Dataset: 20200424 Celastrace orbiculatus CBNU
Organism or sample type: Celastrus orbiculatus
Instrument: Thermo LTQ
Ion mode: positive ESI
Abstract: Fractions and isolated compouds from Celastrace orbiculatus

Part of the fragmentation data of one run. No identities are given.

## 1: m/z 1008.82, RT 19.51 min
≤ 10 %: [497.48 / 603.48]
10–40 %: [621.53 / 959.73]
> 40 %: [449.32 / 639.53 / 657.58 / 727.67 / 923.78 / 941.76]

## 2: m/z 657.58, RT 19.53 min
≤ 10 %: [225.21 / 383.44 / 429.32 / 531.39 / 603.59 / 613.57 / 621.45]
10–40 %: [449.40 / 595.69]
> 40 %: [639.63]

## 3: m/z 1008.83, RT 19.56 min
≤ 10 %: [515.37 / 603.48]
10–40 %: [959.82]
> 40 %: [449.35 / 621.55 / 639.63 / 657.61 / 727.68 / 923.77 / 941.71]

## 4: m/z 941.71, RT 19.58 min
≤ 10 %: [339.42 / 425.67 / 449.28 / 603.55 / 621.52]
10–40 %: [497.47 / 639.70 / 657.73]
> 40 %: [727.65 / 923.82]

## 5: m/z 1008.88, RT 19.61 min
≤ 10 %: [443.31 / 515.34 / 959.75]
> 40 %: [449.41 / 621.61 / 639.49 / 657.54 / 727.67 / 923.72 / 941.70]

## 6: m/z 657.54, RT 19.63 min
≤ 10 %: [425.51 / 429.29 / 443.38 / 449.35 / 469.46 / 513.56 / 603.64]
10–40 %: [613.54 / 621.55]
> 40 %: [639.58]

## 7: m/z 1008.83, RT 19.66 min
≤ 10 %: [515.40 / 531.45 / 959.76]
10–40 %: [621.53]
> 40 %: [449.39 / 639.60 / 657.53 / 727.67 / 923.80 / 941.68]

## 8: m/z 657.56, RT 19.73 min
≤ 10 %: [249.14 / 331.25 / 429.22 / 443.56 / 613.60]
10–40 %: [425.51 / 451.27 / 603.67 / 621.56]
> 40 %: [639.64]

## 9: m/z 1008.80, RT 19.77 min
≤ 10 %: [531.39 / 603.68]
10–40 %: [959.78]
> 40 %: [449.39 / 621.61 / 639.59 / 657.65 / 727.58 / 923.78 / 941.69]

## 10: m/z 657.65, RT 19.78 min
≤ 10 %: [389.37 / 429.57 / 469.50 / 513.56 / 595.65 / 613.72]
10–40 %: [443.32 / 449.52 / 621.59]
> 40 %: [639.58]

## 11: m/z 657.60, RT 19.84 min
≤ 10 %: [289.28 / 425.44 / 427.44 / 443.44 / 469.35]
10–40 %: [449.38 / 603.52 / 613.68 / 621.50]
> 40 %: [639.63]

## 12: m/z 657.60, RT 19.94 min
≤ 10 %: [259.27 / 319.41 / 425.31 / 429.40 / 443.36 / 513.57 / 603.65]
10–40 %: [449.28 / 621.64]
> 40 %: [639.62]

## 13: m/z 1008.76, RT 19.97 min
≤ 10 %: [443.50 / 603.56]
10–40 %: [515.37]
> 40 %: [449.41 / 621.50 / 639.62 / 657.51 / 727.70 / 923.72 / 941.67]

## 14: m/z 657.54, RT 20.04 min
≤ 10 %: [353.10 / 425.50 / 429.43 / 449.39 / 513.47 / 603.64 / 613.59]
10–40 %: [443.46 / 621.62]
> 40 %: [639.65]

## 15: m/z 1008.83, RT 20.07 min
≤ 10 %: [515.40 / 595.60 / 959.77]
10–40 %: [621.57]
> 40 %: [449.40 / 639.50 / 657.65 / 727.67 / 923.73 / 941.72]

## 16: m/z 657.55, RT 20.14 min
≤ 10 %: [331.44 / 425.46 / 429.45 / 469.44 / 595.57 / 603.62 / 613.60]
10–40 %: [449.22 / 621.57]
> 40 %: [639.61]

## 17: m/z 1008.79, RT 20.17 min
≤ 10 %: [443.43 / 515.47]
10–40 %: [959.83]
> 40 %: [449.39 / 621.59 / 639.53 / 657.56 / 727.75 / 923.81 / 941.77]

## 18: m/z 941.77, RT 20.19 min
≤ 10 %: [301.24 / 425.49 / 429.69 / 497.57 / 621.73 / 657.45]
10–40 %: [443.24 / 639.68]
> 40 %: [727.61 / 923.80]

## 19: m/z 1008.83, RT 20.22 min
≤ 10 %: [443.42 / 515.44 / 959.80]
> 40 %: [449.31 / 621.51 / 639.57 / 657.52 / 727.66 / 923.71 / 941.75]

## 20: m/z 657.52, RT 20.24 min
≤ 10 %: [223.20 / 425.44 / 429.38 / 431.38 / 433.32 / 449.54 / 531.61]
10–40 %: [442.99 / 621.48]
> 40 %: [639.62]

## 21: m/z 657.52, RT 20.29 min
≤ 10 %: [425.50 / 429.63 / 431.30 / 443.41 / 469.39 / 595.72 / 613.85]
10–40 %: [449.29 / 621.64]
> 40 %: [639.63]

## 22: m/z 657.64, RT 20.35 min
≤ 10 %: [429.44 / 443.57 / 455.59 / 469.58 / 513.62 / 603.52 / 613.56]
10–40 %: [449.43 / 621.59]
> 40 %: [639.63]

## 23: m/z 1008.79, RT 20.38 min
≤ 10 %: [443.38 / 515.47 / 531.35]
10–40 %: [621.59]
> 40 %: [449.33 / 639.57 / 657.49 / 727.68 / 923.78 / 941.67]

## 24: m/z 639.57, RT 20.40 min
≤ 10 %: [513.55 / 585.73 / 603.40]
10–40 %: [247.29 / 451.32 / 461.22 / 469.69 / 577.64 / 595.70]
> 40 %: [621.56]

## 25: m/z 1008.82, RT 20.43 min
≤ 10 %: [431.33 / 959.82]
10–40 %: [531.43]
> 40 %: [449.31 / 621.55 / 639.62 / 657.63 / 727.71 / 923.80 / 941.68]

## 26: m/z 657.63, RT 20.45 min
≤ 10 %: [429.41 / 443.40 / 449.44 / 513.85 / 531.25 / 575.57 / 595.70]
10–40 %: [425.47 / 621.65]
> 40 %: [639.53]

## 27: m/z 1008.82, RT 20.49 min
≤ 10 %: [443.42 / 515.41]
10–40 %: [959.80]
> 40 %: [449.32 / 621.56 / 639.51 / 657.63 / 727.71 / 923.72 / 941.69]

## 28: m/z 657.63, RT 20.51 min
≤ 10 %: [329.31 / 347.44 / 449.33 / 469.36 / 513.54 / 559.55]
10–40 %: [429.44 / 443.48 / 621.51]
> 40 %: [639.57]

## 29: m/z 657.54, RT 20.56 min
≤ 10 %: [411.58 / 425.28 / 429.37 / 469.63 / 595.64 / 613.60]
10–40 %: [443.41 / 449.43 / 621.61]
> 40 %: [639.56]

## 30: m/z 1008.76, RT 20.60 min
≤ 10 %: [443.46 / 515.34 / 959.75]
> 40 %: [449.44 / 621.61 / 639.53 / 657.54 / 727.68 / 923.80 / 941.68]

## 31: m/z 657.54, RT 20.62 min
≤ 10 %: [389.41 / 429.45 / 449.17 / 469.45 / 595.38 / 603.59 / 613.45]
10–40 %: [443.34 / 621.62]
> 40 %: [639.65]

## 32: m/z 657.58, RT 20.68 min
≤ 10 %: [423.36 / 425.40 / 443.55 / 449.52 / 577.46 / 595.63]
10–40 %: [429.48 / 513.57 / 621.52]
> 40 %: [639.61]

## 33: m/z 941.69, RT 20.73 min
≤ 10 %: [405.35 / 443.44 / 497.52 / 577.53 / 621.45 / 657.62 / 759.26]
10–40 %: [639.57]
> 40 %: [727.62 / 923.76]

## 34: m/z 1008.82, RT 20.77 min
≤ 10 %: [443.42 / 515.35]
10–40 %: [959.86]
> 40 %: [449.45 / 621.52 / 639.62 / 657.50 / 727.62 / 923.80 / 941.67]

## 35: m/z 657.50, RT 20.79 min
≤ 10 %: [241.29 / 329.22 / 371.40 / 389.41 / 469.30 / 577.80]
10–40 %: [307.32 / 559.49 / 621.62]
> 40 %: [639.61]

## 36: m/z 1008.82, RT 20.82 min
≤ 10 %: [531.44]
10–40 %: [515.44 / 621.64 / 959.76]
> 40 %: [449.38 / 639.51 / 657.58 / 727.63 / 923.76 / 941.74]

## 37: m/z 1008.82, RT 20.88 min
10–40 %: [429.47 / 443.47 / 959.86]
> 40 %: [449.40 / 621.59 / 639.60 / 657.54 / 727.68 / 923.89 / 941.77]

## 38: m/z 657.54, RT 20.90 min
≤ 10 %: [371.47 / 445.47 / 469.44 / 577.66 / 595.62 / 603.69]
10–40 %: [425.34 / 449.44 / 621.60]
> 40 %: [639.54]

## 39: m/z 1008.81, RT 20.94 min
≤ 10 %: [443.37 / 531.33 / 959.66]
> 40 %: [449.34 / 621.54 / 639.55 / 657.59 / 727.70 / 923.89 / 941.77]

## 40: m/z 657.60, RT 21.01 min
≤ 10 %: [245.34 / 425.48 / 429.47 / 469.34 / 513.51 / 531.66 / 613.66]
10–40 %: [443.54 / 621.62]
> 40 %: [639.58]

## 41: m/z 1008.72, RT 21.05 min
≤ 10 %: [443.43 / 531.38 / 603.63]
> 40 %: [449.34 / 621.61 / 639.56 / 657.55 / 727.71 / 923.83 / 941.70]

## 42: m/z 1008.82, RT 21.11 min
≤ 10 %: [515.38 / 603.62 / 959.90]
> 40 %: [449.32 / 621.60 / 639.62 / 657.55 / 727.71 / 923.72 / 941.68]

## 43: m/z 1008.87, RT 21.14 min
≤ 10 %: [515.51 / 603.44]
10–40 %: [959.72]
> 40 %: [449.42 / 621.54 / 639.57 / 657.52 / 727.69 / 923.74 / 941.78]

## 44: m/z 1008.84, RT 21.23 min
≤ 10 %: [531.41 / 595.53 / 959.68]
> 40 %: [449.33 / 621.62 / 639.57 / 657.55 / 727.62 / 923.75 / 941.72]

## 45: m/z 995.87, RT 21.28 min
≤ 10 %: [585.67 / 945.92]
10–40 %: [629.53 / 667.69 / 712.64 / 729.62 / 952.98 / 963.82]
> 40 %: [711.55 / 951.96]

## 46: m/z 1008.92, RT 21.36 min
≤ 10 %: [595.57 / 603.55 / 959.77]
> 40 %: [449.43 / 621.60 / 639.58 / 657.58 / 727.64 / 923.79 / 941.68]

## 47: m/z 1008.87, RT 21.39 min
≤ 10 %: [443.36 / 515.52]
10–40 %: [449.42 / 621.61 / 959.77]
> 40 %: [639.53 / 657.58 / 727.61 / 923.81 / 941.69]

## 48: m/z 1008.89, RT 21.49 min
≤ 10 %: [443.48 / 603.62]
10–40 %: [959.90]
> 40 %: [449.40 / 621.62 / 639.64 / 657.62 / 727.68 / 923.74 / 941.74]

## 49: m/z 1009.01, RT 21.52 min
≤ 10 %: [515.41 / 923.19 / 959.73]
10–40 %: [621.59]
> 40 %: [449.38 / 639.54 / 657.57 / 727.66 / 923.85 / 941.77]

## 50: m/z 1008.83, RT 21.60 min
≤ 10 %: [941.17]
10–40 %: [515.38 / 531.28]
> 40 %: [449.41 / 621.59 / 639.54 / 657.49 / 727.56 / 923.86 / 941.81]

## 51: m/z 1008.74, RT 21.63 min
≤ 10 %: [429.45 / 431.49 / 531.47]
10–40 %: [727.55]
> 40 %: [449.41 / 621.57 / 639.60 / 657.60 / 923.74 / 941.77]

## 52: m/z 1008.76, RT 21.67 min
≤ 10 %: [429.42 / 515.48]
10–40 %: [621.68 / 959.70]
> 40 %: [449.35 / 639.52 / 657.55 / 727.61 / 923.67 / 941.77]

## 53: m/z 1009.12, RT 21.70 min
≤ 10 %: [331.31 / 959.83]
10–40 %: [443.46 / 621.51 / 727.65]
> 40 %: [449.33 / 639.56 / 657.50 / 923.74 / 941.66]

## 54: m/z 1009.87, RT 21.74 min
10–40 %: [449.42 / 622.58 / 639.64 / 727.89 / 728.62]
> 40 %: [640.59 / 657.52 / 658.56 / 924.73 / 942.75]

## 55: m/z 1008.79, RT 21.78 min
≤ 10 %: [443.36 / 603.55]
10–40 %: [621.47 / 959.72]
> 40 %: [449.42 / 639.50 / 657.54 / 727.75 / 923.77 / 941.80]

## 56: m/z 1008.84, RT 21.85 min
10–40 %: [449.34 / 497.51 / 515.36 / 959.73]
> 40 %: [621.62 / 639.52 / 657.64 / 727.67 / 923.78 / 941.72]

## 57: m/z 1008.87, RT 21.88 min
≤ 10 %: [515.47]
10–40 %: [443.44 / 621.48 / 959.85]
> 40 %: [449.34 / 639.54 / 657.53 / 727.60 / 923.68 / 941.71]

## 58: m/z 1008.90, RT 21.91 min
≤ 10 %: [431.50 / 515.43 / 960.24]
10–40 %: [621.52]
> 40 %: [449.40 / 639.52 / 657.60 / 727.63 / 923.65 / 941.75]

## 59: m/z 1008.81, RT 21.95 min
≤ 10 %: [603.57 / 727.11 / 959.80]
> 40 %: [449.41 / 621.49 / 639.57 / 657.64 / 727.76 / 923.70 / 941.67]

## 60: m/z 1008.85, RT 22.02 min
≤ 10 %: [515.29]
10–40 %: [443.47 / 621.59 / 959.76]
> 40 %: [449.45 / 639.54 / 657.60 / 727.73 / 923.80 / 941.69]

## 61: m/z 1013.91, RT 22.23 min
≤ 10 %: [729.60 / 963.87 / 970.96 / 981.87]
10–40 %: [969.92]
> 40 %: [995.89 / 996.96]

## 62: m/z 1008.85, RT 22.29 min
≤ 10 %: [443.41 / 515.42 / 959.72]
10–40 %: [621.57]
> 40 %: [449.32 / 639.52 / 657.54 / 727.65 / 923.73 / 941.67]

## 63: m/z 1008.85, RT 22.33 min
≤ 10 %: [603.61]
10–40 %: [449.46 / 515.44 / 959.81]
> 40 %: [621.62 / 639.49 / 657.55 / 727.65 / 923.77 / 941.77]

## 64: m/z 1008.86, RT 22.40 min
≤ 10 %: [431.37 / 443.40 / 959.78]
10–40 %: [449.40]
> 40 %: [621.64 / 639.51 / 657.52 / 727.59 / 923.72 / 941.71]

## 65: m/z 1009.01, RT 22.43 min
≤ 10 %: [389.47 / 615.48]
10–40 %: [449.44 / 515.41 / 621.46 / 727.60]
> 40 %: [639.65 / 657.59 / 923.68 / 941.73]

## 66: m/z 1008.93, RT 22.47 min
≤ 10 %: [531.53]
10–40 %: [431.37 / 443.47 / 727.55]
> 40 %: [449.39 / 621.58 / 639.51 / 657.57 / 923.82 / 941.68]

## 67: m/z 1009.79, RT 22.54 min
10–40 %: [449.27 / 450.44 / 622.54 / 639.48 / 657.54 / 728.69]
> 40 %: [640.68 / 658.56 / 924.78 / 942.76]

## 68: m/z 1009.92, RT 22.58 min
10–40 %: [449.49 / 450.46 / 728.65]
> 40 %: [622.62 / 639.53 / 640.57 / 657.58 / 658.69 / 924.69 / 942.82]

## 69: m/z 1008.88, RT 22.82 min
≤ 10 %: [531.51 / 905.70]
10–40 %: [429.42 / 621.50]
> 40 %: [449.37 / 639.61 / 657.61 / 727.57 / 923.80 / 941.77]

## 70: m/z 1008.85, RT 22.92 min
≤ 10 %: [331.21 / 531.35]
10–40 %: [959.77]
> 40 %: [449.38 / 621.59 / 639.53 / 657.61 / 727.67 / 923.78 / 941.62]

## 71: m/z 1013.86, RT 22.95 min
≤ 10 %: [729.59 / 963.87 / 964.95 / 971.00 / 981.92]
10–40 %: [969.89 / 996.99]
> 40 %: [995.87]

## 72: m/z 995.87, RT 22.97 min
≤ 10 %: [585.61 / 603.45]
10–40 %: [629.62 / 667.62 / 712.66 / 729.64 / 952.82 / 963.81]
> 40 %: [711.62 / 951.90]

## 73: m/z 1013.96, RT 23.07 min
≤ 10 %: [729.54 / 767.77 / 963.86 / 981.91]
10–40 %: [969.90 / 970.97]
> 40 %: [995.88 / 996.87]

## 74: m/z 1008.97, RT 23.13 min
≤ 10 %: [443.32 / 515.27]
10–40 %: [621.66 / 727.67 / 959.69]
> 40 %: [449.31 / 639.46 / 657.57 / 923.81 / 941.77]

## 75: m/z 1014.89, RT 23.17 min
≤ 10 %: [730.56 / 965.07 / 972.02 / 982.89]
10–40 %: [970.87 / 997.89]
> 40 %: [996.90]

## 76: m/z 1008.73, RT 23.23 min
≤ 10 %: [515.46 / 959.88]
10–40 %: [431.51]
> 40 %: [449.44 / 621.65 / 639.63 / 657.63 / 727.69 / 923.68 / 941.68]

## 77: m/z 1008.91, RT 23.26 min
≤ 10 %: [443.39]
10–40 %: [429.52 / 515.42]
> 40 %: [449.38 / 621.62 / 639.50 / 657.56 / 727.67 / 923.82 / 941.68]

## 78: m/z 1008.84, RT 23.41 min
≤ 10 %: [443.48 / 515.45 / 959.72]
> 40 %: [449.44 / 621.60 / 639.53 / 657.64 / 727.67 / 923.73 / 941.75]

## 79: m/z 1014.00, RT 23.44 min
≤ 10 %: [729.66 / 730.69 / 963.84 / 964.82 / 970.92 / 981.84]
10–40 %: [969.91]
> 40 %: [995.90 / 996.90]

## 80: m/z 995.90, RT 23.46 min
≤ 10 %: [585.53 / 630.60]
10–40 %: [629.54 / 667.65 / 712.62 / 729.60 / 953.02 / 963.97]
> 40 %: [711.64 / 951.88]

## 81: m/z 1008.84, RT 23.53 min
≤ 10 %: [431.45 / 443.34 / 531.41]
10–40 %: [621.57]
> 40 %: [449.42 / 639.63 / 657.52 / 727.65 / 923.86 / 941.79]

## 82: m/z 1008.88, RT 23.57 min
≤ 10 %: [429.40 / 603.68 / 959.93]
10–40 %: [621.49]
> 40 %: [449.31 / 639.67 / 657.53 / 727.66 / 923.76 / 941.64]

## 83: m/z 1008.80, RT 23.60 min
≤ 10 %: [595.60 / 603.51]
10–40 %: [621.65 / 727.58 / 959.69]
> 40 %: [449.41 / 639.63 / 657.57 / 923.73 / 941.79]

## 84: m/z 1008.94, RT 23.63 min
10–40 %: [513.49 / 515.37 / 959.82]
> 40 %: [449.29 / 621.64 / 639.59 / 657.65 / 727.73 / 923.71 / 941.66]

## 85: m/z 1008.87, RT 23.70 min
≤ 10 %: [443.44 / 515.46]
10–40 %: [959.83]
> 40 %: [449.37 / 621.57 / 639.53 / 657.62 / 727.70 / 923.83 / 941.66]

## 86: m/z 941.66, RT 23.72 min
≤ 10 %: [385.48 / 425.35 / 443.53 / 497.32 / 515.60 / 657.73]
10–40 %: [621.55 / 639.47 / 727.54]
> 40 %: [923.80]

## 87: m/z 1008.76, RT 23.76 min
≤ 10 %: [431.41 / 515.40 / 959.71]
> 40 %: [449.39 / 621.56 / 639.61 / 657.64 / 727.67 / 923.85 / 941.69]

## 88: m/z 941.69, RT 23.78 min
≤ 10 %: [425.37 / 449.44 / 603.65 / 753.51 / 923.26]
10–40 %: [621.60 / 639.53 / 657.64]
> 40 %: [727.76 / 923.88]

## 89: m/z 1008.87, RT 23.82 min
≤ 10 %: [443.35]
10–40 %: [515.42 / 959.80]
> 40 %: [449.41 / 621.51 / 639.57 / 657.60 / 727.59 / 923.69 / 941.73]

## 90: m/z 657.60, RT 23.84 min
≤ 10 %: [429.51 / 513.56 / 565.78]
10–40 %: [425.36 / 443.48 / 449.40 / 469.49 / 613.70 / 621.71]
> 40 %: [639.60]

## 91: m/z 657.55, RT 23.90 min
≤ 10 %: [239.24 / 425.56 / 443.33 / 513.66 / 595.66]
10–40 %: [429.44 / 449.38 / 613.60 / 621.67]
> 40 %: [639.64]

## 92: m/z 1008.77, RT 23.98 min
≤ 10 %: [443.39]
10–40 %: [515.50 / 959.79]
> 40 %: [449.40 / 621.64 / 639.54 / 657.53 / 727.58 / 923.71 / 941.69]

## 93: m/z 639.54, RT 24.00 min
≤ 10 %: [313.29 / 371.38 / 415.71 / 425.53 / 451.61 / 577.55]
10–40 %: [469.45 / 595.53 / 603.60]
> 40 %: [621.62]

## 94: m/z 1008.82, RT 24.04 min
≤ 10 %: [515.47 / 531.27 / 959.82]
> 40 %: [449.40 / 621.61 / 639.58 / 657.56 / 727.61 / 923.69 / 941.73]

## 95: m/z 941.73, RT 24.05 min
≤ 10 %: [319.19 / 425.43 / 443.73 / 461.67 / 497.58 / 657.56]
10–40 %: [621.61 / 639.66 / 727.73]
> 40 %: [923.73]

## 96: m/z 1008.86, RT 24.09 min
≤ 10 %: [443.49 / 515.33 / 959.78]
> 40 %: [449.31 / 621.59 / 639.54 / 657.55 / 727.60 / 923.74 / 941.72]

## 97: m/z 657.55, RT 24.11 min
≤ 10 %: [389.39 / 429.53 / 443.43 / 449.26 / 513.24 / 603.78 / 613.39]
10–40 %: [595.65 / 621.70]
> 40 %: [639.57]

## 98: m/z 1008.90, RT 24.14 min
≤ 10 %: [431.38 / 443.48 / 959.77]
> 40 %: [449.42 / 621.54 / 639.63 / 657.55 / 727.58 / 923.77 / 941.68]

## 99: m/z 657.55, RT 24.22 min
≤ 10 %: [255.35 / 387.44 / 425.47 / 443.53 / 469.54 / 487.71 / 513.52]
10–40 %: [449.41 / 621.59]
> 40 %: [639.68]

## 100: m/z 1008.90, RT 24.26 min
≤ 10 %: [429.38 / 515.47 / 959.73]
> 40 %: [449.33 / 621.55 / 639.54 / 657.55 / 727.68 / 923.78 / 941.75]
